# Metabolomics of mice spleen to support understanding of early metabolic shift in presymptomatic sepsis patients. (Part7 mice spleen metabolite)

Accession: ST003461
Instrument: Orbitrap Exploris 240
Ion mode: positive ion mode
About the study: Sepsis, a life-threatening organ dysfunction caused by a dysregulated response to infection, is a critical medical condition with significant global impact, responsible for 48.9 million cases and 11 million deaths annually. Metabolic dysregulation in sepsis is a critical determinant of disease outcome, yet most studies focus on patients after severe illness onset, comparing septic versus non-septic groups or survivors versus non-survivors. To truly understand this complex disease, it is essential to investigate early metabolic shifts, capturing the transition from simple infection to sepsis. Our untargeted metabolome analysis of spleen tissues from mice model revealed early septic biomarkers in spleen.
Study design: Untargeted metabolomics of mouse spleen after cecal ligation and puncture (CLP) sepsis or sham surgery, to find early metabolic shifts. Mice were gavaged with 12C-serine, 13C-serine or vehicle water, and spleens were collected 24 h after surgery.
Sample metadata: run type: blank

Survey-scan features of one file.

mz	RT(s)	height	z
142.098	258	2.4e4	-
429.824	258	2.4e4	-
675.250	258	2.1e4	-
141.066	258	2.0e4	-
142.050	258	1.9e4	-
262.892	258	1.8e4	-
151.061	258	1.7e4	-
178.123	258	4.2e4	-
324.053	258	4.0e4	-
216.098	258	2.8e4	-
509.720	258	2.7e4	-
219.982	258	2.3e4	-
217.082	258	1.9e4	-
158.118	258	1.7e4	-
134.003	258	1.5e4	-
84.044	259	2.2e5	-
366.798	259	2.1e4	-
138.055	259	1.7e4	-
326.053	259	1.6e4	-
289.237	259	1.5e4	-
75.044	260	1.0e5	-
101.107	260	3.9e4	-
205.047	260	3.2e4	-
189.978	260	1.6e4	-
134.081	261	3.7e4	-
265.252	261	1.6e4	-
119.070	261	6.6e4	-
93.055	261	5.3e4	-
256.263	261	1.8e4	-
217.101	262	2.2e4	-
219.174	262	1.6e4	-
146.118	263	4.3e5	1
124.039	263	3.6e4	-
177.972	263	1.8e4	-
180.087	263	1.7e4	-
162.076	263	1.6e4	-
349.811	263	1.6e4	-
114.066	263	6.6e4	-
184.118	263	5.8e4	-
101.096	263	1.7e4	-
83.060	264	9.1e4	-
466.723	264	1.7e4	-
164.128	264	1.5e4	-
267.896	265	2.3e4	-
195.113	265	1.7e4	-
364.797	265	1.6e4	-
169.097	265	1.6e4	-
297.242	265	1.5e4	-
150.091	266	4.2e4	-
306.895	266	1.7e4	-
107.974	266	1.9e4	-
279.159	266	1.8e4	-
171.113	266	1.5e4	-
192.123	267	1.6e4	-
260.878	268	3.2e4	-
133.974	268	2.2e4	-
250.107	268	1.7e4	-
158.081	269	1.8e4	-
87.055	269	1.6e4	-
464.824	269	1.5e4	-
188.129	269	1.5e4	-
192.159	270	3.4e4	-
495.797	270	1.5e4	-
146.092	271	1.9e4	-
430.823	271	1.8e4	-
141.102	271	1.6e4	-
364.797	271	1.5e4	-
166.988	271	2.3e4	-
206.121	272	2.1e4	-
192.138	272	1.7e4	-
511.200	273	6.5e4	-
168.066	273	3.3e4	-
143.082	273	2.4e4	-
431.819	274	8.0e4	-
372.257	274	2.3e4	-
141.091	274	1.6e4	-
115.039	274	1.5e4	-
268.154	275	4.7e4	-
130.050	275	4.4e4	-
100.039	275	2.6e4	-
123.080	275	1.5e4	-
174.076	275	1.5e4	-
89.079	275	1.5e4	-
153.102	275	1.5e4	-
194.113	277	5.6e4	-
267.232	277	1.8e4	-
241.128	277	3.8e4	-
263.110	277	2.4e4	-
123.117	277	1.8e4	-
171.113	277	1.7e4	-
200.201	277	1.5e4	-
112.051	278	1.3e5	-
211.116	278	2.6e4	-
190.988	278	2.2e4	-
471.796	278	1.8e4	-
172.133	278	1.5e4	-
103.075	279	1.5e4	-
266.139	279	4.7e4	-
383.801	279	1.6e4	-
96.044	280	1.4e5	-
136.062	280	1.0e5	-
152.057	280	2.9e4	-
280.888	280	1.9e4	-
210.112	281	2.0e5	-
166.086	281	3.4e4	-
156.113	281	2.3e4	-
150.055	281	2.2e4	-
202.180	282	3.0e5	1
109.076	282	3.0e4	-
110.096	282	2.2e4	-
432.821	282	2.1e4	-
258.901	282	2.1e4	-
297.279	282	1.7e4	-
129.052	283	2.8e4	-
282.170	283	2.5e4	-
466.723	283	1.8e4	-
111.117	283	1.7e4	-
97.101	283	1.5e4	-
159.013	284	1.1e5	-
94.065	284	4.4e4	-
163.061	284	3.6e4	-
124.097	284	3.5e4	-
141.102	284	2.0e4	-
355.288	284	1.9e4	-
144.983	284	1.5e4	-
92.996	284	1.5e4	-
252.123	284	2.0e5	1
250.144	284	1.8e5	1
155.107	284	1.7e4	-
296.899	284	1.6e4	-
121.040	285	4.8e4	-
212.113	285	3.0e4	-
300.290	285	2.6e4	-
129.102	285	2.5e4	-
162.112	285	1.9e4	-
350.326	285	1.6e4	-
115.039	285	1.5e4	-
158.154	286	1.5e5	1
172.170	286	7.4e4	-
135.044	286	5.4e4	-
281.247	286	1.7e4	-
139.050	286	9.0e4	-
264.123	286	3.5e4	-
180.087	286	1.7e4	-
180.102	286	1.6e4	-
391.284	286	1.5e4	-
123.092	287	8.7e4	-
89.071	287	7.7e4	-
170.081	287	2.1e4	-
227.201	287	1.8e4	-
408.787	287	1.5e4	-
133.966	287	1.5e4	-
433.818	288	1.8e4	-
251.201	288	1.7e4	-
289.237	288	1.6e4	-
217.068	289	9.1e4	-
238.165	289	2.0e4	-
166.123	289	1.7e4	-
236.128	289	3.4e5	1
192.087	291	4.0e4	-
107.974	291	1.5e4	-
224.141	292	2.2e4	-
149.985	292	2.0e4	-
168.920	292	1.8e4	-
138.981	292	1.6e4	-
485.811	292	8.2e4	-
160.097	292	2.0e4	-
265.253	292	1.9e4	-
129.054	292	1.8e4	-
164.107	292	1.6e4	-
174.076	292	1.5e4	-
177.076	293	8.4e4	-
163.123	293	2.6e4	-
582.658	293	1.8e4	-
172.133	294	1.8e4	-
354.769	294	1.6e4	-
218.139	294	2.6e4	-
189.978	294	1.7e4	-
160.108	295	3.8e4	-
135.065	295	2.5e4	-
98.980	295	1.9e4	-
309.908	295	1.7e4	-
185.092	295	1.5e4	-
332.860	296	1.7e4	-
76.039	296	1.6e4	-
238.144	297	3.1e5	-
117.055	297	1.3e5	-
157.047	297	2.7e4	-
169.097	297	2.0e4	-
280.154	297	2.2e4	-
124.076	297	1.8e4	-
210.149	297	1.6e4	-
462.727	297	1.6e4	-
349.811	297	1.6e4	-
168.102	298	3.7e4	-
130.032	298	2.2e4	-
74.060	299	2.5e5	-
178.123	299	1.2e5	1
240.123	299	1.5e4	-
194.113	300	3.0e4	-
